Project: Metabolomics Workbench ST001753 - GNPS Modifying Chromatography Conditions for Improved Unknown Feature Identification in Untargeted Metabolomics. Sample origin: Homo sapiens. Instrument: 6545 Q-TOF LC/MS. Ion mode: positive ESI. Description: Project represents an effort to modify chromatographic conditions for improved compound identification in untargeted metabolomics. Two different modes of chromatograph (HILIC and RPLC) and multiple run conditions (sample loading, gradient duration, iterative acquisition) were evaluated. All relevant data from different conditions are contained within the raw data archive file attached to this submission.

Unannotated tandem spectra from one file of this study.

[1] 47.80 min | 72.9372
42.0268 [5]
44.0431 [11]
44.9914 [6]
55.9273 [100]
56.0427 [6]
57.0502 [6]
58.0525 [3]

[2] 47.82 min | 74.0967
42.0303 [12]
42.9800 [7]
44.0458 [43]
46.0613 [100]
57.9312 [5]

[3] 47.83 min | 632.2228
101.0645 [2]
116.0460 [2]
189.0954 [3]
273.1140 [26]
291.1260 [100]
292.1268 [5]
299.0931 [4]
317.1046 [4]
342.0873 [6]
456.3214 [3]
632.2186 [74]

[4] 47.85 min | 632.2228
84.0774 [2]
105.0640 [3]
143.1117 [3]
156.0912 [4]
191.1103 [2]
211.1086 [2]
246.1451 [4]
273.1178 [26]
291.1300 [100]
292.1357 [4]
299.0970 [2]
342.0858 [3]
347.1096 [2]
427.1398 [2]
609.7111 [2]
625.3163 [2]
632.2218 [62]

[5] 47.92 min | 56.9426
42.0331 [4]
54.9372 [6]
56.9410 [100]

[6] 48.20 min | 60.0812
42.0338 [13]
43.0191 [31]
43.0299 [18]
44.0497 [100]
44.1697 [3]
45.0578 [52]
60.0800 [13]

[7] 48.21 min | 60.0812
42.0338 [7]
43.0180 [31]
43.0309 [9]
43.1286 [3]
44.0503 [100]
45.0581 [66]

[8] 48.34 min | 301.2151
43.0425 [39]
69.0694 [56]
85.0633 [44]
96.0897 [47]
107.0835 [36]
109.0960 [45]
117.0712 [59]
123.0774 [55]
124.1206 [33]
130.0670 [43]
135.1134 [39]
143.0819 [33]
145.0974 [67]
147.1161 [58]
153.0908 [31]
164.8704 [44]
169.0984 [43]
173.1325 [50]
182.8686 [35]
183.1168 [52]
195.1144 [74]
199.1144 [41]
213.1147 [37]
224.8897 [86]
226.0647 [33]
227.1146 [75]
241.0885 [35]
242.1190 [31]
255.1135 [100]
255.2056 [56]
256.1284 [54]
259.1354 [69]
265.1947 [48]
273.1535 [96]
283.1731 [41]
301.2169 [54]

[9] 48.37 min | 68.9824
41.0034 [18]
41.0385 [100]
42.0328 [8]
42.0959 [10]
52.0178 [14]
56.9631 [12]
68.9791 [3]

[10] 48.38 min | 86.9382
40.9712 [47]
41.0392 [45]
43.0546 [24]
44.0131 [19]
44.0500 [100]
44.9918 [18]
45.0344 [43]
47.0014 [22]
53.9388 [5]
55.9337 [5]
69.9345 [81]
70.9427 [64]

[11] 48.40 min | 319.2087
69.0708 [51]
96.9347 [58]
105.0694 [87]
107.0828 [100]
120.9553 [63]
120.9666 [82]
123.0761 [64]
125.0938 [45]
131.0869 [59]
132.9871 [86]
135.1138 [83]
139.0734 [48]
145.1019 [41]
151.0724 [68]
151.0971 [53]
161.1301 [64]
163.0722 [34]
163.1108 [89]
164.8703 [42]
177.0887 [69]
179.0893 [45]
185.0897 [46]
196.8969 [90]
211.9158 [34]
216.9822 [34]
217.1234 [42]
221.1514 [76]
223.1270 [93]
235.0404 [72]
235.0927 [52]
254.8683 [72]
269.2226 [75]
273.0138 [60]
274.7993 [37]
287.0428 [43]
301.2058 [51]

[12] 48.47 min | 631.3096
86.0960 [11]
102.0553 [5]
110.0709 [3]
143.1150 [15]
171.1078 [6]
179.0415 [3]
204.0590 [9]
205.0711 [8]
207.9617 [7]
209.0793 [6]
245.1980 [5]
291.1343 [6]
294.1028 [3]
299.1349 [21]
325.1527 [19]
329.0906 [3]
329.1438 [100]
342.1693 [5]
351.1596 [3]
363.1368 [9]
431.2770 [4]
451.2811 [3]
462.1967 [4]
464.1818 [3]
492.2061 [7]
508.2135 [3]
526.2153 [3]
529.2421 [5]
581.2363 [6]
596.2803 [3]
599.2469 [16]
603.3002 [4]
613.2672 [4]
614.2567 [3]
625.3389 [5]
631.3064 [66]

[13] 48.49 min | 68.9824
41.0390 [100]
41.1224 [5]
42.0332 [31]
51.5074 [11]
55.9575 [50]

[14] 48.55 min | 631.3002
70.0634 [13]
126.9466 [14]
143.1161 [42]
184.0505 [17]
195.1353 [13]
205.0719 [17]
219.1741 [16]
253.0911 [12]
258.1116 [11]
291.1318 [15]
299.1370 [50]
301.1182 [16]
313.1162 [15]
317.1141 [10]
325.1539 [15]
326.1134 [11]
329.0883 [10]
329.1456 [100]
331.1438 [13]
366.1389 [11]
371.1265 [13]
391.1139 [11]
419.8811 [12]
455.3217 [15]
464.1815 [21]
466.1383 [17]
527.2957 [9]
534.2101 [17]
537.9565 [10]
559.1161 [16]
581.2415 [24]
584.2412 [12]
599.2410 [30]
600.2423 [16]
613.2598 [22]
631.3005 [72]

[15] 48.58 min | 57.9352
41.0388 [2]
42.0346 [12]
43.0416 [12]
55.9348 [3]
57.9350 [100]

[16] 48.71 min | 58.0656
42.0348 [100]
43.0423 [30]
44.0483 [16]
58.0658 [94]

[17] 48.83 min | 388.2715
55.0557 [65]
85.1006 [67]
93.0681 [65]
95.0485 [75]
97.1005 [85]
107.0842 [69]
115.0736 [43]
119.0824 [61]
121.0998 [59]
123.1154 [37]
127.0755 [79]
133.0975 [42]
137.1341 [75]
143.9867 [82]
151.0716 [42]
155.0641 [36]
155.1042 [36]
166.0840 [89]
189.1237 [54]
191.1435 [55]
193.1607 [58]
206.1172 [74]
218.1192 [44]
219.1015 [40]
239.1786 [48]
243.1364 [63]
243.2075 [44]
248.0851 [36]
255.2092 [100]
279.8066 [63]
291.2053 [71]
317.2024 [37]
343.1797 [39]
344.1297 [51]
370.2766 [36]
371.1791 [65]

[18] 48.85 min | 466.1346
74.0041 [4]
76.0397 [10]
101.1157 [3]
113.9643 [9]
116.0656 [4]
123.0809 [4]
147.0810 [4]
159.1178 [7]
161.9703 [42]
163.0001 [12]
187.1433 [4]
192.9245 [6]
193.9920 [10]
199.1475 [4]
222.0769 [4]
243.1697 [3]
255.2081 [12]
291.1201 [14]
295.1599 [8]
300.1418 [4]
301.0323 [5]
320.1200 [9]
336.1132 [3]
337.2407 [3]
345.1496 [100]
346.1527 [18]
386.1443 [7]
387.0789 [8]
393.1575 [21]
393.2063 [4]
413.2817 [7]
420.0984 [4]
425.1046 [21]
430.2906 [5]
449.1345 [9]
449.2997 [9]

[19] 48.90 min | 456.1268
70.0643 [21]
74.0986 [32]
81.0715 [23]
99.0421 [19]
100.1089 [20]
142.9377 [92]
147.1181 [24]
160.1208 [26]
161.1287 [25]
165.0868 [23]
173.9966 [36]
194.8460 [29]
197.9553 [25]
228.0995 [17]
248.0232 [19]
255.2092 [39]
258.1047 [33]
264.0347 [21]
280.1899 [25]
306.0879 [16]
306.3458 [17]
311.1433 [34]
313.2131 [15]
324.1146 [61]
325.1184 [16]
326.1305 [100]
327.1316 [39]
328.1470 [35]
358.9957 [37]
359.1552 [19]
376.1642 [86]
393.1155 [19]
393.1501 [21]
415.1441 [49]
424.0956 [18]
438.1101 [29]

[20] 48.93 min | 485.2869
58.9593 [6]
60.0440 [14]
81.0680 [9]
100.1121 [11]
109.1029 [9]
113.0951 [8]
153.1237 [9]
162.1123 [8]
163.0696 [12]
165.0500 [6]
212.9659 [11]
245.0997 [7]
255.1120 [10]
255.1615 [8]
255.2010 [7]
269.1709 [7]
277.2176 [6]
283.1841 [6]
284.1614 [11]
295.1451 [14]
299.0257 [6]
309.1992 [14]
309.2377 [10]
312.2300 [7]
313.1948 [11]
346.1471 [11]
362.9640 [6]
371.2325 [6]
387.1606 [8]
413.1245 [6]
425.2808 [10]
429.2554 [9]
453.1919 [5]
468.2776 [12]
468.4249 [12]
485.2855 [100]

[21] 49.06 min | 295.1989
43.0177 [39]
43.0542 [77]
70.9576 [65]
79.0523 [52]
93.0682 [88]
95.0456 [72]
95.0851 [77]
96.0887 [40]
106.0623 [100]
107.0854 [39]
108.0557 [44]
120.8836 [62]
123.0788 [95]
123.1151 [61]
125.0586 [42]
133.0993 [67]
135.1142 [67]
137.0918 [44]
146.9861 [94]
155.0810 [43]
163.1101 [64]
163.1458 [59]
173.1322 [57]
179.1040 [47]
185.1277 [57]
189.8463 [98]
191.1410 [38]
206.1516 [51]
231.1760 [42]
235.1665 [58]
236.8420 [64]
247.1091 [48]
259.1964 [59]
277.1071 [43]
278.1283 [88]
280.9064 [73]

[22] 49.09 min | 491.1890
43.0178 [4]
56.0485 [5]
56.9635 [4]
70.0634 [6]
71.0482 [4]
90.0858 [7]
111.0772 [5]
136.9209 [51]
141.0911 [9]
149.1298 [5]
159.0427 [9]
177.9475 [100]
206.1607 [5]
221.1531 [5]
251.1253 [9]
255.2077 [22]
265.1048 [8]
269.1844 [13]
285.1280 [9]
299.1391 [5]
301.2101 [4]
309.1152 [4]
310.9615 [5]
315.1598 [5]
323.1826 [4]
346.0996 [6]
354.8536 [4]
388.0774 [4]
394.1031 [5]
409.1346 [99]
410.1356 [11]
436.1456 [5]
439.0525 [3]
446.0784 [4]
471.0306 [4]
475.1781 [7]

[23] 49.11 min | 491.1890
72.0804 [9]
100.1110 [5]
101.1142 [5]
105.0555 [4]
109.0991 [6]
121.0491 [5]
136.9212 [44]
161.1295 [4]
177.9458 [96]
179.0493 [4]
211.0219 [4]
217.0282 [10]
255.2118 [7]
266.0966 [8]
268.2635 [4]
281.1376 [7]
287.9983 [9]
315.1964 [5]
315.2238 [5]
316.1054 [6]
329.1740 [5]
355.0519 [5]
367.0265 [4]
374.1832 [12]
376.8004 [4]
385.1083 [5]
409.1331 [100]
410.1353 [9]
427.1408 [7]
427.2741 [7]
441.7979 [9]
450.1537 [11]
459.2549 [5]
462.1822 [6]
463.0277 [8]
489.1572 [4]

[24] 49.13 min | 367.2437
81.0675 [45]
83.0852 [51]
86.0981 [46]
99.0843 [68]
103.0354 [52]
113.0584 [84]
119.0859 [69]
123.0405 [42]
126.0915 [33]
148.1166 [34]
151.1102 [41]
156.0907 [43]
159.1154 [76]
161.1290 [49]
164.1506 [41]
179.0999 [55]
193.1201 [51]
195.1009 [39]
201.0880 [50]
209.1157 [74]
213.0469 [60]
221.1117 [92]
235.1293 [100]
249.1398 [82]
252.0180 [35]
255.2096 [51]
257.1111 [44]
275.1587 [56]
279.1150 [49]
279.1569 [86]
308.3019 [37]
313.1442 [54]
322.1759 [40]
323.9957 [35]
331.1658 [34]
349.1859 [44]

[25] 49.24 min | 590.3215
74.0563 [3]
85.0281 [5]
88.1106 [2]
97.1003 [5]
104.1069 [5]
113.9627 [5]
139.0714 [3]
184.0708 [4]
242.1073 [2]
269.1289 [3]
278.2426 [4]
285.1191 [3]
334.1691 [4]
339.2680 [5]
347.1925 [3]
355.2397 [3]
363.1984 [4]
364.1742 [3]
387.1133 [4]
392.1972 [4]
406.2020 [5]
407.2133 [6]
411.1544 [3]
414.2627 [2]
414.3147 [31]
421.2288 [4]
422.2392 [3]
427.2020 [3]
447.2189 [3]
464.0872 [2]
464.2144 [15]
465.2199 [100]
466.2290 [47]
467.2338 [8]
544.0590 [3]
572.2972 [3]

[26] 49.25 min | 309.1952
43.0557 [48]
55.0543 [52]
57.0341 [62]
68.0490 [48]
81.0705 [45]
83.0861 [100]
84.0118 [47]
85.0277 [75]
85.0657 [81]
109.0667 [41]
109.0995 [36]
111.0790 [58]
119.0517 [56]
119.0831 [58]
121.0614 [46]
121.1015 [62]
122.0313 [53]
123.0777 [91]
145.0994 [56]
149.0618 [91]
151.1090 [78]
176.9965 [47]
177.1254 [41]
179.0647 [40]
179.0836 [66]
202.1028 [39]
215.0458 [39]
231.1282 [58]
235.0774 [59]
246.8571 [43]
249.1503 [72]
261.1044 [64]
263.0693 [50]
275.1097 [56]
278.9956 [68]
291.0635 [60]

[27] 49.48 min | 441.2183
89.0579 [8]
97.0623 [9]
113.0254 [12]
115.0856 [13]
119.0859 [10]
123.0426 [10]
125.0250 [11]
133.1031 [11]
137.0961 [10]
142.9519 [5]
177.0865 [7]
181.0823 [14]
185.9942 [7]
203.1612 [5]
217.0311 [18]
225.0723 [7]
247.1610 [18]
247.1979 [8]
253.1385 [7]
254.1452 [10]
255.1134 [11]
255.2071 [14]
265.0974 [9]
265.1752 [100]
271.1683 [7]
309.1217 [10]
311.1386 [10]
317.1282 [8]
319.0440 [5]
319.1728 [8]
325.0512 [6]
326.1328 [11]
337.0998 [6]
341.1664 [5]
397.9580 [6]
422.7778 [6]

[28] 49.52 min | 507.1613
60.0439 [5]
100.1114 [12]
107.0846 [5]
111.9666 [5]
113.9632 [44]
114.9631 [8]
116.0769 [5]
119.0336 [4]
121.0998 [4]
123.0763 [6]
154.9898 [22]
175.1195 [4]
179.1416 [5]
181.0101 [4]
185.1282 [4]
191.0687 [6]
191.1009 [4]
192.9207 [7]
193.9195 [100]
225.0666 [6]
234.9454 [20]
235.9487 [7]
255.2103 [5]
264.1896 [5]
273.1049 [9]
345.1472 [36]
346.1534 [7]
424.1157 [5]
425.1067 [28]
426.2040 [5]
432.0343 [5]
435.0822 [5]
444.2143 [5]
453.3358 [4]
487.2059 [4]
489.0114 [4]

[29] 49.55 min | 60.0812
42.0336 [8]
43.0179 [18]
43.0285 [6]
43.0785 [3]
44.0502 [100]
45.0582 [40]
60.0803 [8]

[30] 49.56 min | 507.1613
73.0624 [5]
100.1105 [7]
109.0655 [6]
113.9635 [32]
125.0961 [5]
154.9881 [27]
155.0876 [6]
155.9905 [7]
161.9685 [10]
184.0731 [3]
193.9196 [100]
194.9226 [5]
202.9936 [5]
227.1202 [4]
234.9454 [34]
256.2108 [4]
269.1897 [5]
290.7900 [5]
305.0212 [3]
314.1474 [3]
318.2494 [4]
319.9691 [4]
320.1927 [3]
331.2068 [6]
345.1495 [54]
346.1570 [7]
357.1170 [2]
377.8883 [2]
390.2924 [3]
425.1053 [36]
426.1183 [3]
453.7350 [3]
463.0799 [2]
463.2353 [3]
475.2115 [5]
490.1546 [5]

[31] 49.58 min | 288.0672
56.9419 [12]
57.0678 [15]
70.0637 [17]
70.9579 [5]
83.0471 [10]
85.0650 [6]
98.9510 [5]
117.0671 [6]
120.9737 [100]
122.9889 [18]
123.0643 [6]
127.9910 [13]
134.9875 [33]
138.0625 [4]
141.0271 [26]
146.9892 [14]
149.0056 [14]
157.8559 [4]
159.9943 [7]
160.9998 [5]
162.8762 [4]
163.0137 [5]
164.8710 [14]
165.8712 [14]
166.8698 [17]
173.0797 [7]
181.0667 [9]
185.8562 [4]
186.0114 [17]
186.1073 [16]
197.0035 [5]
199.0189 [14]
203.0678 [9]
227.7876 [10]
252.1173 [6]
255.0680 [23]

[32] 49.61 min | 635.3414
71.0685 [13]
72.0796 [14]
86.0967 [26]
110.0718 [14]
187.1026 [13]
204.0590 [16]
204.0861 [12]
213.0781 [12]
214.0854 [10]
241.0932 [11]
242.1243 [14]
257.0954 [19]
262.1032 [9]
299.1332 [11]
301.0164 [12]
307.1271 [11]
327.1656 [22]
331.1595 [100]
358.1591 [13]
363.0957 [11]
376.2458 [18]
421.1784 [9]
423.2781 [8]
447.1973 [13]
517.2496 [20]
536.1638 [27]
539.8660 [15]
544.1763 [13]
557.7589 [12]
566.2719 [27]
573.2432 [13]
577.3389 [11]
592.3420 [11]
606.7729 [8]
617.2316 [12]
635.3434 [94]

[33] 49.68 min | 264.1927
51.9402 [13]
69.0328 [36]
73.0663 [10]
88.0205 [24]
93.0698 [20]
105.0692 [13]
108.0331 [10]
113.8842 [11]
120.9746 [5]
121.0990 [20]
124.9697 [12]
125.0571 [12]
129.8843 [10]
132.0780 [10]
145.0952 [14]
147.1148 [15]
148.1184 [12]
149.0567 [20]
152.1028 [6]
157.8739 [100]
158.8726 [13]
160.9077 [5]
161.0043 [5]
166.0701 [15]
167.0300 [17]
175.0896 [18]
193.0491 [13]
195.0408 [5]
201.8617 [41]
207.0435 [14]
215.1049 [25]
216.0780 [19]
220.0813 [9]
222.0446 [9]
237.0959 [10]
246.9155 [18]

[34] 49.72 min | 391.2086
69.0682 [9]
85.0627 [9]
101.1161 [12]
109.0666 [18]
131.0835 [11]
159.0784 [7]
170.0207 [8]
175.0938 [4]
177.0912 [5]
195.1001 [11]
195.1540 [6]
197.0767 [6]
203.1028 [11]
203.1769 [5]
209.0358 [4]
219.1692 [15]
226.0512 [5]
237.0747 [4]
245.0619 [7]
263.1108 [7]
279.1718 [5]
283.1001 [12]
297.1344 [5]
300.8184 [7]
307.1608 [7]
319.1377 [5]
333.0659 [6]
335.1758 [5]
336.0153 [4]
347.2168 [7]
353.1910 [24]
354.1844 [6]
355.1951 [6]
371.2234 [5]
373.1935 [15]
391.2052 [100]

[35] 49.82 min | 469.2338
70.0671 [4]
76.0391 [3]
97.0653 [4]
99.0828 [3]
100.1107 [9]
122.0273 [33]
123.1153 [5]
130.0481 [6]
140.0680 [4]
143.0546 [4]
145.1018 [4]
161.1309 [3]
163.1080 [3]
169.1014 [5]
181.1195 [4]
184.0317 [7]
193.1161 [3]
203.1391 [5]
205.0587 [3]
219.1730 [100]
222.1161 [6]
234.0402 [9]
235.1257 [7]
237.1090 [4]
237.1505 [4]
251.0682 [57]
252.0620 [5]
293.1751 [4]
293.2064 [5]
293.2487 [5]
331.1321 [5]
391.7491 [3]
396.0327 [4]
403.2572 [6]
405.0048 [8]
428.1383 [5]

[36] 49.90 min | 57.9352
42.0344 [32]
42.0599 [1]
43.0408 [3]
55.9350 [2]
57.9350 [100]

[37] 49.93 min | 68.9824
40.3387 [24]
41.0012 [53]
41.0394 [40]
41.1979 [7]
53.0393 [100]
53.0774 [7]
65.9650 [23]

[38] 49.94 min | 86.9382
41.0393 [53]
41.9588 [27]
42.9663 [54]
43.0172 [29]
44.0500 [100]
53.9393 [30]
56.9343 [6]
57.0577 [64]
58.9600 [52]
68.0569 [26]
69.0333 [11]
69.0708 [31]
69.9329 [51]
70.9415 [76]

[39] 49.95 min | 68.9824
40.4950 [51]
41.0388 [100]
42.0342 [92]
43.0180 [10]

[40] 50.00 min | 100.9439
44.0500 [8]
51.9403 [2]
55.0546 [10]
55.9349 [34]
68.9440 [5]
72.0812 [5]
72.9372 [100]
